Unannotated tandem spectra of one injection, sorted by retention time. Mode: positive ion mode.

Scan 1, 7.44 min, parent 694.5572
154.123 4
208.132 2
243.209 2
308.222 7
326.233 45
369.352 22
383.333 19
384.334 26
395.279 4
397.298 14
421.294 17
423.312 8
449.334 2
549.488 5
561.497 4
575.502 30
579.535 100
676.562 14
677.533 6
677.562 2
692.369 2

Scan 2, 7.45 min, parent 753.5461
147.117 3
161.131 3
175.151 2
243.210 3
331.190 5
332.193 4
349.202 7
350.204 6
367.208 7
368.213 4
369.352 80
370.355 100
385.209 6
574.487 3
700.540 3
718.546 15
735.577 3
736.558 15

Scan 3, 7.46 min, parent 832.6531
184.074 100
185.077 12
313.278 6
369.352 6
370.354 5
533.409 8
535.399 11
541.367 6
559.404 8
575.494 10
577.517 8
579.533 12
603.533 8
779.625 5
797.631 10
814.648 15
814.686 5
815.644 14
815.678 5
830.036 4

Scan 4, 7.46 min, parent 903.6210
163.113 8
217.168 7
219.174 69
235.164 6
249.183 6
307.123 11
346.178 13
362.173 14
363.183 18
369.357 6
524.285 7
525.282 13
564.334 10
564.355 9
580.349 6
581.340 13
593.464 7
596.481 10
632.323 6
632.348 7
686.378 7
686.407 6
687.393 6
742.454 16
743.449 34
774.470 7
782.491 6
799.509 87
815.614 6
816.636 26
816.668 6
830.537 12
850.696 100
868.604 6
868.709 15
886.704 9

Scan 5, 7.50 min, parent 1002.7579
219.176 2
339.291 1
369.351 2
381.243 1
463.339 1
480.251 1
566.315 1
566.331 1
575.507 4
576.507 1
577.515 10
579.531 1
601.520 2
603.531 1
612.484 1
667.442 1
685.458 1
687.487 1
693.471 2
698.412 1
711.480 2
728.424 2
784.473 1
784.503 1
834.466 2
890.513 2
890.545 1
916.570 1
931.704 3
946.591 3
949.712 12
967.723 9
984.696 2
984.745 1
985.720 2
1002.752 100

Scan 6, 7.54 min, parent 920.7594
277.217 1
293.209 2
369.348 1
491.362 1
505.357 2
547.390 1
573.487 1
575.496 4
577.518 2
589.480 6
591.494 9
605.476 10
607.488 1
611.461 2
613.475 1
615.493 2
628.456 1
629.476 19
631.500 1
647.482 1
745.586 1
761.595 4
763.603 2
785.639 1
803.616 1
803.639 2
816.631 1
849.696 1
860.552 2
867.702 10
885.711 28
902.682 2
903.681 1
903.709 2
917.726 1
920.746 100

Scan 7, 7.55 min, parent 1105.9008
183.101 26
184.073 4
365.194 4
367.334 6
369.348 100
370.356 57
383.323 4
386.353 9
537.535 10
551.441 49
552.446 11
552.464 11
555.453 4
568.467 33
569.469 30
569.488 16
575.488 4
661.544 4
662.551 9
713.561 10
714.599 16
715.511 4
715.551 12
715.581 23
771.627 4
775.547 12
855.624 5
1052.740 9
1070.776 12
1087.776 5
1087.825 4
1088.746 11
1088.789 7
1088.820 5
1088.917 14
1105.886 98

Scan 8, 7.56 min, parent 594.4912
71.088 1
83.088 1
109.101 2
147.113 2
149.091 1
149.133 2
151.144 2
163.145 1
183.101 2
209.112 6
226.167 2
243.206 3
247.242 1
257.221 3
285.258 4
369.353 41
370.355 3
395.363 16
395.382 5
517.448 22
517.465 5
517.484 2
534.444 4
541.520 2
559.532 4
576.560 14
577.470 12
577.490 6
577.548 4
594.494 100

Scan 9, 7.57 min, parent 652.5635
59.065 12
102.129 44
135.116 14
147.119 10
191.179 11
369.352 100
370.363 4
383.368 12
384.358 4
397.390 8
585.928 10
592.469 23
617.502 36
634.515 10

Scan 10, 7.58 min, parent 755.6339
135.117 2
147.116 3
161.132 4
175.149 2
243.212 3
315.197 2
333.206 5
334.209 4
351.216 4
352.221 3
369.228 2
369.352 74
370.355 100
371.357 3
576.504 2
702.550 10
720.564 8
738.582 4

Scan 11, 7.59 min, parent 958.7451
183.102 16
275.195 3
313.177 3
313.277 3
339.289 5
369.350 100
391.278 4
391.294 5
501.344 4
549.485 16
551.445 37
568.471 47
573.471 3
575.498 25
577.514 14
599.496 5
601.525 7
605.471 3
613.480 10
631.488 4
643.458 9
649.436 5
659.457 3
661.485 5
751.605 3
847.616 3
887.655 3
898.666 6
905.686 42
923.624 4
923.700 53
923.777 4
940.714 3
940.748 7
941.691 28
941.756 3

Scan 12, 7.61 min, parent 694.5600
161.136 1
245.224 1
263.237 2
277.214 1
313.273 1
326.245 1
369.351 10
383.329 9
395.285 1
397.294 16
421.295 19
423.307 2
549.485 5
575.502 46
579.533 29
676.549 2
677.464 1
677.545 7
694.561 100

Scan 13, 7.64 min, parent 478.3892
88.113 100
373.241 5
478.385 63

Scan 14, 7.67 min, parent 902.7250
184.073 6
313.274 4
369.352 3
539.423 3
571.480 8
573.481 12
573.507 6
575.463 3
575.492 2
577.507 5
587.460 2
589.483 15
589.520 2
593.453 9
601.523 3
611.460 13
613.470 14
751.598 4
767.607 14
809.686 3
815.630 7
815.665 4
815.692 7
849.697 100
867.636 5
867.703 82
884.669 12
884.725 3
884.773 4
885.662 9
885.723 8

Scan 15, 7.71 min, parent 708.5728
239.240 1
313.272 2
369.349 9
409.293 2
411.307 17
421.287 2
435.309 25
437.324 4
444.090 1
495.267 3
549.487 4
551.332 3
552.527 1
575.501 52
607.384 3
648.525 3
663.452 8
690.555 2
691.548 4
708.572 100

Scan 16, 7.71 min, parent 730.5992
147.115 2
161.132 2
233.224 3
257.227 3
309.208 2
327.216 4
339.287 12
345.231 3
362.201 4
367.328 5
369.352 100
392.292 6
551.513 3
589.563 2
677.532 2
695.567 4
713.578 2

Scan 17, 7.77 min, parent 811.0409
184.073 98
369.354 14
477.315 6
575.502 12
577.520 7
626.586 7
627.588 47
750.580 9
751.578 100
775.609 8
790.627 19
791.633 8
793.583 6
793.614 9
808.034 6

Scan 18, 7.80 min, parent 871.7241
184.073 14
811.660 4
813.683 100
854.663 2

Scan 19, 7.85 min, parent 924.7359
277.217 11
369.353 14
539.329 3
547.466 8
573.490 5
575.500 5
577.516 6
587.466 6
589.485 6
595.470 4
597.483 4
599.501 4
601.522 3
609.448 5
611.462 6
613.482 29
615.497 7
625.438 3
627.459 15
633.460 5
635.470 3
644.472 3
853.707 3
866.664 4
871.676 18
889.692 57
906.709 12
907.698 100

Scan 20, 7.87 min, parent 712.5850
135.118 2
147.116 3
161.131 2
293.209 3
309.209 3
313.279 2
327.214 3
367.335 17
369.351 100
370.354 3
385.353 2
413.321 2
551.499 4
577.515 6
677.545 5
677.572 3
695.553 11
712.583 98

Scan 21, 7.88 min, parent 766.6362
161.131 1
189.161 1
243.211 2
264.266 4
317.210 3
331.193 1
335.224 2
367.209 1
367.339 1
369.352 14
370.355 1
383.367 9
397.382 40
398.386 2
475.367 1
493.349 2
551.493 1
577.506 1
577.522 1
586.600 2
603.531 1
695.577 1
699.542 1
706.555 1
713.572 3
717.557 1
731.595 8
749.604 3
766.628 100

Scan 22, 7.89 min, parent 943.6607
163.110 5
217.157 7
219.174 65
346.174 5
362.173 7
390.199 4
549.490 7
564.332 4
564.360 12
573.519 6
575.508 13
576.505 18
578.507 5
581.351 7
616.502 10
626.444 8
632.343 10
632.498 7
644.454 7
652.402 5
670.471 5
672.502 4
688.395 6
743.459 7
782.508 7
790.608 5
796.492 6
799.516 34
826.526 5
852.558 6
890.688 20
908.700 61
925.715 10
926.704 35
926.776 4
943.656 100

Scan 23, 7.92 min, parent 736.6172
147.117 2
161.133 3
243.210 2
315.195 4
333.206 9
351.217 9
367.336 3
369.352 100
439.342 5
463.342 11
575.502 9
683.537 3
701.549 14
719.560 14

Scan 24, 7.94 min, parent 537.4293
147.118 28
161.135 4
280.177 19
281.050 19
369.347 100
369.367 54
417.159 24
502.496 26
502.515 13

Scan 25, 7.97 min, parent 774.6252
165.093 1
184.073 4
215.181 1
239.223 1
263.240 1
287.271 1
313.278 2
337.275 1
367.286 1
369.354 10
370.351 1
475.339 3
477.357 12
487.330 1
501.356 29
503.369 3
529.393 1
549.489 3
575.503 8
601.536 1
627.524 1
714.537 1
714.570 1
739.565 3
756.591 1
757.594 27
774.615 100

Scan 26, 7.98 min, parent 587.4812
147.117 2
239.237 2
313.276 12
314.276 15
367.329 2
369.350 21
552.506 100
570.531 4
587.487 19

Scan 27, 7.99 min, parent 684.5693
133.111 1
135.120 1
147.121 1
161.137 1
175.146 4
215.176 1
217.186 1
221.093 2
243.211 2
280.222 2
281.053 2
316.223 3
316.241 1
318.253 1
341.015 6
359.018 1
369.352 18
370.352 8
371.354 4
383.330 1
411.309 25
429.084 1
551.505 31
551.537 3
649.510 2
666.637 8
667.434 2
684.565 100

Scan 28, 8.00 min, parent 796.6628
59.063 4
135.119 5
149.133 4
184.073 16
313.281 4
317.209 4
333.203 6
351.211 4
365.193 5
369.352 84
371.355 4
397.383 37
437.315 4
439.339 41
463.340 100
465.356 3
481.343 5
497.376 11
505.365 5
523.386 17
575.501 46
577.515 18
579.524 6
701.571 19
703.580 4
719.565 9
719.588 7
727.562 5
736.593 4
736.627 3
743.613 4
761.629 59
778.617 5
778.663 5
779.604 7
779.632 3

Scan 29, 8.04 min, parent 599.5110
59.062 25
147.121 3
161.133 2
231.099 17
264.267 4
313.279 3
369.353 12
370.341 1
370.364 1
398.379 2
564.489 2
599.510 100

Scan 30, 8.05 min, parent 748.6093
135.115 3
137.059 3
161.129 3
184.074 5
261.257 3
265.250 4
297.259 4
313.279 3
317.214 3
326.229 3
339.285 6
344.232 4
369.350 34
370.353 20
371.357 13
381.351 7
383.365 12
393.306 3
395.365 19
397.385 20
398.389 4
447.303 4
449.325 52
475.339 87
523.466 2
577.519 100
589.511 7
603.533 8
607.562 7
629.542 3
695.568 17
713.572 9
713.589 4
730.576 3
731.579 53
746.193 3

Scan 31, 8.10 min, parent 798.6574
149.024 3
252.268 2
264.268 19
282.277 2
369.352 9
391.284 14
397.382 3
465.351 5
549.486 2
577.512 4
588.605 3
600.608 10
602.618 3
618.618 44
636.633 6
738.602 2
763.635 4
780.667 99
798.664 100

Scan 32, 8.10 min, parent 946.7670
219.178 2
291.196 1
293.208 1
339.291 1
369.350 1
491.379 2
493.382 1
505.378 1
531.408 1
551.499 1
555.405 1
575.502 4
576.502 2
577.514 8
578.526 1
579.521 1
601.518 5
603.532 5
611.474 2
619.530 2
628.458 2
629.477 8
631.486 4
633.515 1
655.482 3
689.394 1
773.625 4
799.683 1
800.509 2
811.666 1
875.704 4
893.712 14
911.728 27
929.675 1
929.733 4
946.759 100

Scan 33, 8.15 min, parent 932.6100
199.075 4
219.174 18
255.139 11
311.203 6
367.347 3
369.345 6
521.428 3
563.513 5
575.507 8
577.521 9
595.450 4
595.489 11
601.515 4
603.516 3
613.471 3
613.491 3
614.488 5
615.467 4
617.507 6
623.511 4
641.454 7
659.464 3
764.406 4
820.483 12
865.691 3
876.550 15
878.735 3
879.661 4
879.740 100
897.749 57
914.749 7
915.613 6
915.700 13
915.745 5
929.728 3
932.618 29

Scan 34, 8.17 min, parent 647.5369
262.254 11
263.257 8
264.269 10
265.272 7
280.265 2
282.280 4
369.351 9
611.595 9
629.603 100
647.542 18

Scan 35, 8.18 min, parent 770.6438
369.352 15
370.353 8
371.360 7
411.310 14
437.323 24
577.516 100
703.550 9
721.569 3
735.614 30
752.635 2

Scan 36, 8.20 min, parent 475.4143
57.074 3
71.091 4
107.051 44
121.063 7
149.061 95
163.106 27
167.069 44
205.128 32
363.173 14
378.338 10
419.229 28
419.355 100
475.416 61

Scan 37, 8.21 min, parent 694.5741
135.117 1
147.116 2
159.116 1
161.134 1
175.148 1
187.150 1
189.165 1
203.179 1
215.178 1
243.216 1
247.239 1
259.237 1
287.276 1
291.190 1
308.225 1
309.209 3
326.234 3
368.166 1
369.350 26
383.333 1
407.253 1
579.529 21
630.612 1
634.519 1
636.527 1
659.537 2
659.566 1
676.563 1
677.460 1
677.533 2
677.560 2
692.341 1
694.571 100

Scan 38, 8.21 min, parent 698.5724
147.115 3
161.133 4
175.153 2
189.163 2
233.230 3
243.210 4
257.227 2
273.257 2
279.231 2
313.202 3
367.335 21
369.351 100
370.357 4
371.359 2
383.339 4
385.347 7
401.350 2
645.558 6
663.572 13
681.548 2
698.568 77

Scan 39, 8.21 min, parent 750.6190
135.114 1
147.118 2
149.135 1
161.131 2
189.168 2
243.210 2
257.223 2
285.258 2
299.272 1
301.291 1
313.272 1
315.199 2
333.209 3
351.214 4
365.199 2
369.350 39
370.358 2
381.346 2
383.365 27
395.367 3
397.383 22
449.315 2
451.340 9
453.358 2
463.345 2
477.357 18
551.492 3
565.454 1
577.515 13
603.531 7
697.575 2
697.598 2
715.555 3
715.588 4
733.583 18
750.614 100

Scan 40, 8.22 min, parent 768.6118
135.118 2
147.117 3
161.133 3
215.179 1
233.228 1
243.211 2
257.223 2
259.243 1
287.277 3
315.196 2
333.206 9
367.334 4
369.350 61
369.426 1
383.369 5
397.382 12
398.384 3
399.389 5
495.353 2
495.406 2
578.518 1
579.518 3
605.545 1
683.536 5
701.548 41
708.569 2
715.592 1
719.543 1
719.565 5
733.584 2
733.616 5
733.658 1
736.586 2
751.617 2
768.605 100

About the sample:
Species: Rattus norvegicus
Material: plasma
Method: reversed phase LC-QTOF
Feeding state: Fed
Treatment: ad libitum feeding
Time: 52 weeks of diet
Genotype: low capacity runner
Project: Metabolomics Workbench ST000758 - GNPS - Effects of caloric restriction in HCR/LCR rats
